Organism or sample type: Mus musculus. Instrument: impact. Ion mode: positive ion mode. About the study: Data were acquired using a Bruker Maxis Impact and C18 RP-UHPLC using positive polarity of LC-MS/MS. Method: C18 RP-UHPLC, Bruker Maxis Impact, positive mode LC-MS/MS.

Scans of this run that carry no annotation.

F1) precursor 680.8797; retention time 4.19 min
Large | 229.1552
Medium | 217.0823 / 230.1583
Small | 189.0873 / 110.0716 / 251.1508 / 672.3220 / 316.1512 / 559.2378 / 70.0661 / 171.0765 / 223.1556 / 494.2373 / 365.1935 / 183.1496 / 607.3231 / 445.1963 / 461.2877

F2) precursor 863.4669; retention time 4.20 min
Large | 244.1299
Medium | 245.1317 / 300.1920 / 147.0765 / 201.1243
Small | 365.2184 / 337.2259 / 655.3423 / 609.3414 / 299.1358 / 463.2581 / 229.1540 / 173.1281 / 281.1251 / 227.1026 / 412.2201 / 212.1028 / 120.0801

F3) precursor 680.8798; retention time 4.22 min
Large | 229.1552
Medium | 217.0823 / 230.1582
Small | 110.0717 / 189.0873 / 251.1507 / 70.0660 / 672.3234 / 171.0765 / 316.1512 / 559.2378 / 494.2365 / 183.1499 / 365.1928 / 445.1952 / 223.1561 / 343.1623 / 607.3222

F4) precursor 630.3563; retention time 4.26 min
Large | 229.1546
Medium | 187.1078 / 230.1578 / 110.0712 / 215.1030 / 458.1878
Small | 251.1499 / 571.2735 / 344.1456 / 70.0661 / 494.2364 / 365.1954 / 223.1566 / 607.3204 / 188.1114 / 244.0932 / 183.1494 / 142.0868

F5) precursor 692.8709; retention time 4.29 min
Large | 267.1499 / 295.1450 / 120.0809
Medium | 676.3683 / 227.1032 / 326.1721 / 394.2139 / 296.1485 / 268.1533 / 351.2040 / 217.1339 / 677.3709 / 245.1285 / 450.2725
Small | 471.2252 / 460.7480 / 204.1348 / 473.2395

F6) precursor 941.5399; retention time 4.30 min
Large | 941.5401 / 292.1298 / 421.1730
Medium | 136.0757 / 181.0974 / 441.3087 / 730.9549 / 730.3790 / 825.9555 / 826.4574 / 731.4561 / 882.4987 / 882.9998 / 617.2950 / 231.1706 / 615.8726 / 211.1446 / 422.1761

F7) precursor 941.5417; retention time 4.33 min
Large | 941.5415 / 292.1302 / 421.1735
Medium | 136.0757 / 181.0976 / 441.3091 / 730.9564 / 825.9567 / 730.3807 / 826.4589 / 731.4575 / 882.4997 / 231.1708 / 883.0010 / 615.8740 / 211.1447 / 169.1339 / 197.1289

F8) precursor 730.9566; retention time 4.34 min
Large | 169.1337 / 197.1288
Medium | 730.9562 / 615.8743 / 559.3319 / 510.8044 / 616.3751 / 231.1712 / 559.8316 / 310.2125 / 211.1442 / 511.3065 / 70.0663 / 672.4154 / 672.9164 / 183.1497 / 170.1369 / 441.3104

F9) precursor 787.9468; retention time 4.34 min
Large | 229.1554 / 187.1445
Medium | 215.1397 / 230.1582
Small | 431.2150 / 188.1476 / 787.9465 / 316.1872 / 439.2925 / 110.0717 / 607.3224 / 217.0827 / 251.1505 / 494.2386 / 530.2842 / 216.1424 / 365.1949 / 183.1498

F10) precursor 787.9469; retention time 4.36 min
Large | 229.1553 / 187.1446
Medium | 215.1398 / 230.1584
Small | 431.2154 / 188.1476 / 787.9471 / 251.1508 / 316.1882 / 110.0716 / 439.2939 / 607.3229 / 494.2380 / 216.1421 / 217.0824 / 530.2823 / 461.2890 / 342.2397

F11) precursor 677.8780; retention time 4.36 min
Large | 199.1447 / 227.1034 / 583.3254 / 171.1494
Medium | 455.2679 / 342.1830 / 150.0587 / 199.1084 / 475.2229 / 584.3299 / 249.1275 / 326.1719 / 245.1288 / 472.2928 / 555.3320 / 298.2132 / 200.1466 / 486.2724

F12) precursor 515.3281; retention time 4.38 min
Large | 365.1945 / 478.2780
Medium | 110.0715 / 183.1496 / 347.1830 / 251.1513 / 366.1979 / 479.2789 / 211.1419 / 70.0665 / 86.0976 / 489.2822 / 223.1573 / 348.1840
Small | 342.2375 / 233.1422 / 279.1461 / 392.2321

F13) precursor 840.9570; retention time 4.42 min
Large | 475.2230 / 227.1026 / 624.3732 / 583.3252 / 296.1971 / 326.1715
Medium | 525.3041 / 606.3607 / 584.3278 / 199.1079 / 395.2653 / 625.3769 / 409.2095 / 197.1288 / 476.2252 / 455.2660 / 249.1271 / 230.1141

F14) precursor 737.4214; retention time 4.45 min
Large | 342.2400 / 183.1496 / 211.1446
Medium | 217.0823 / 615.3318 / 343.2430 / 615.8336 / 245.1869 / 189.0876 / 461.7365 / 566.8049 / 316.1511 / 672.3232
Small | 559.2377 / 510.2629 / 567.3069 / 251.1511 / 110.0715

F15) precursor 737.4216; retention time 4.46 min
Large | 342.2401 / 183.1497 / 211.1446
Medium | 217.0825 / 343.2430 / 615.3318 / 245.1865 / 615.8336 / 189.0873 / 316.1513 / 672.3224 / 461.7365 / 110.0713 / 566.8059 / 70.0662 / 251.1503 / 559.2377 / 510.2630

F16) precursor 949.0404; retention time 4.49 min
Large | 949.0403 / 307.1297 / 279.1347
Medium | 436.1732 / 730.9542 / 441.3091 / 292.1299 / 731.4550 / 136.0758 / 169.1338 / 197.1289 / 231.1712 / 745.3785 / 833.4574 / 211.1446 / 615.8716 / 890.0001 / 632.2953

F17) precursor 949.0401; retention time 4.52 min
Large | 307.1294 / 279.1344 / 949.0391 / 436.1730
Medium | 730.9535 / 136.0756 / 441.3083 / 292.1300 / 197.1290 / 169.1334 / 231.1707 / 731.4567 / 615.8721 / 745.3797 / 211.1443 / 833.4544 / 310.2128 / 632.2942

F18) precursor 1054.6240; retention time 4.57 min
Large | 1054.6251 / 647.3423
Medium | 292.1300 / 421.1732 / 227.1759 / 441.3087 / 518.2992 / 136.0758 / 648.3452 / 199.1809 / 534.2579 / 390.2401 / 939.0409 / 956.5487 / 939.5421 / 258.1092 / 619.3469 / 995.5836

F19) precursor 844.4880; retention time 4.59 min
Large | 342.2398 / 187.1445
Medium | 215.1393 / 211.1445 / 183.1495 / 844.4875 / 343.2430 / 431.2152 / 245.1865 / 552.3771
Small | 188.1474 / 316.1874 / 530.2824 / 607.3224 / 722.3978 / 673.8713 / 779.4424 / 778.9402

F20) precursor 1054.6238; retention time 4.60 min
Large | 1054.6240 / 647.3419
Medium | 292.1295 / 421.1731 / 227.1757 / 441.3086 / 518.2986 / 136.0757 / 648.3450 / 199.1808 / 534.2573 / 390.2392 / 258.1088 / 956.5485 / 939.0394 / 939.5401 / 619.3467 / 843.4631

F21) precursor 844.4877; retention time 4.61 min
Large | 342.2396 / 187.1443 / 215.1393
Medium | 211.1443 / 183.1495 / 343.2433 / 844.4879 / 431.2140 / 245.1860 / 552.3752 / 188.1474 / 316.1870
Small | 530.2841 / 607.3231 / 217.0818 / 502.2879 / 251.1499 / 212.1478

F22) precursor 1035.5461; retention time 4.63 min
Large | 640.3679 / 392.1938
Medium | 323.1720 / 410.2040 / 641.3705 / 491.2623 / 120.0808 / 526.2722 / 395.2298 / 673.3386 / 942.8253 / 543.3141 / 922.4650 / 295.1406 / 393.1960 / 509.2732 / 187.1081 / 809.3826

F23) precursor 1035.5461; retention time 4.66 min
Large | 640.3679 / 392.1939
Medium | 323.1722 / 410.2042 / 641.3706 / 491.2627 / 120.0810 / 395.2290 / 526.2714 / 673.3367 / 543.3141 / 922.4660 / 393.1975 / 295.1414 / 942.8289 / 509.2712 / 296.1621 / 809.3806

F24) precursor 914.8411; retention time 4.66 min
Large | 583.3256 / 475.2242 / 653.3625 / 227.1028 / 453.2472 / 340.1623 / 326.1718
Medium | 455.2661 / 638.3538 / 584.3278 / 199.1078 / 226.1192 / 342.1826 / 654.3659 / 296.1967 / 249.1271 / 197.1290 / 635.3539

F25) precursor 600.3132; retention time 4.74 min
Large | 120.0807 / 295.1443 / 227.1036 / 267.1500
Medium | 245.1291 / 166.0867 / 217.1329 / 394.2168 / 199.1078 / 268.1539 / 471.2257 / 465.2510 / 326.1729 / 265.1559 / 169.0977 / 296.1461 / 491.2511 / 562.3072

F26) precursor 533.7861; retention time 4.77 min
Large | 120.0813
Medium | 180.1013 / 227.1028 / 217.1340 / 219.1497 / 245.1285 / 247.1449 / 199.1064 / 121.0845 / 169.0970 / 326.1711
Small | 181.1033 / 374.1696 / 471.2223 / 316.1663 / 141.1016 / 228.1053 / 72.0834

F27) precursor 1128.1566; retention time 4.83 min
Large | 244.1298 / 601.3357
Medium | 602.3397 / 1128.1591 / 261.1613 / 245.1323 / 374.2453 / 340.1623 / 147.0767 / 638.3525 / 794.4125 / 1032.6165 / 1033.6165 / 455.2669 / 583.3258 / 120.0810 / 603.3427 / 440.2526

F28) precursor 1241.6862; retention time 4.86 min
Large | 441.3083 / 1131.5795 / 730.9542 / 1151.6985 / 864.4530 / 734.3768 / 921.4989 / 1131.0790 / 649.3223 / 864.9551 / 807.9092 / 1241.6865 / 1132.0782 / 920.9930 / 808.4095 / 731.4556 / 649.8232 / 734.8776

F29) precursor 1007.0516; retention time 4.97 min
Large | 475.2237 / 583.3246 / 227.1030 / 300.1922
Medium | 326.1714 / 340.1626 / 453.2466 / 455.2656 / 638.3530 / 201.1229 / 584.3271 / 249.1268 / 933.5410 / 463.2545 / 968.5276 / 908.4922 / 476.2258 / 342.1816

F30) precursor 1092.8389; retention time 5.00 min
Large | 392.1938 / 323.1714 / 491.2619 / 654.3825 / 410.2046 / 640.3672
Medium | 187.1443 / 655.3732 / 395.2298 / 120.0811 / 526.2729 / 215.1389 / 295.1421 / 509.2735 / 393.1943 / 146.1172 / 226.1195 / 187.1060

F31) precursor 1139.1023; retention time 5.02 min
Large | 640.3664 / 392.1939
Medium | 491.2618 / 323.1726 / 410.2049 / 641.3719 / 173.1283 / 201.1232 / 526.2703 / 302.1697 / 244.1287 / 395.2291 / 509.2755 / 543.3141 / 120.0809 / 393.1953 / 673.3363 / 840.4850

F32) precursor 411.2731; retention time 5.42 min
Large | 411.2723
Medium | 409.2581
Small | 309.1666 / 175.1120 / 337.2404

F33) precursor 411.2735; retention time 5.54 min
Large | 409.2581
Medium | 411.2686
Small | 247.1211 / 265.1306 / 269.1344 / 229.1096 / 369.1971

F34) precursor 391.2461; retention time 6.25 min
Large | 391.2462
Small | 317.2110

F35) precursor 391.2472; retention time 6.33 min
Large | 391.2467
Small | 81.0710

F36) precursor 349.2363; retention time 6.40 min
Large | 349.2350
Medium | 149.0134
Small | 311.0726 / 347.2188 / 131.0018 / 173.0116 / 165.1245

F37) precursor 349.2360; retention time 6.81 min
Large | 349.2355
Small | 209.1124 / 109.1027

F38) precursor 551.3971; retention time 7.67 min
Large | 374.2592 / 337.2062 / 374.7613
Medium | 206.1250 / 197.1201 / 149.0122 / 338.2098 / 243.1435 / 319.1961 / 375.2619 / 167.0222 / 131.0016 / 263.2369 / 355.2161
Small | 337.2724 / 393.2348 / 123.1168 / 81.0701

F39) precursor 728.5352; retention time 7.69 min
Large | 377.2663
Medium | 378.2708 / 374.3046
Small | 374.2594 / 375.3073 / 317.1792 / 374.7601 / 337.2069 / 335.1883 / 375.1375 / 379.2701 / 206.1256 / 355.2205 / 375.2603 / 411.2063

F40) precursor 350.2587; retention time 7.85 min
Large | 331.2158 / 112.0285
Medium | 149.0125 / 223.0509 / 131.0018 / 313.2052 / 167.0239 / 332.2202 / 121.0335 / 295.1955 / 231.1408 / 95.0846 / 93.0209
Small | 99.0208 / 314.2099 / 313.2728 / 119.0033

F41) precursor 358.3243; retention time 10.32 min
Large | 219.1745
Medium | 220.1770 / 203.1434 / 343.2993
Small | 273.2246 / 163.1103 / 205.1565 / 245.1943 / 161.0959 / 217.1575

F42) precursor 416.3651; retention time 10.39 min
Large | 151.0755
Medium | 150.0679 / 416.3648 / 191.1068 / 152.0800
Small | 177.0926 / 123.0799 / 122.0730 / 164.0838 / 192.1103 / 163.0754 / 205.1219 / 107.0481 / 135.0792 / 153.0848 / 138.0689

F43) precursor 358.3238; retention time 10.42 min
Large | 219.1746
Medium | 203.1434 / 343.3031 / 220.1769 / 273.2236
Small | 205.1554 / 217.1590 / 161.0961 / 274.2256 / 221.1783 / 204.1461 / 163.1102 / 301.2555 / 115.9605 / 358.3207 / 83.0854 / 245.1900 / 344.2992

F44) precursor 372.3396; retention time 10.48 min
Large | 233.1888
Medium | 217.1597 / 234.1938
Small | 218.1624

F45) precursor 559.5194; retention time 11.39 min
Large | 559.5203
Medium | 365.1058
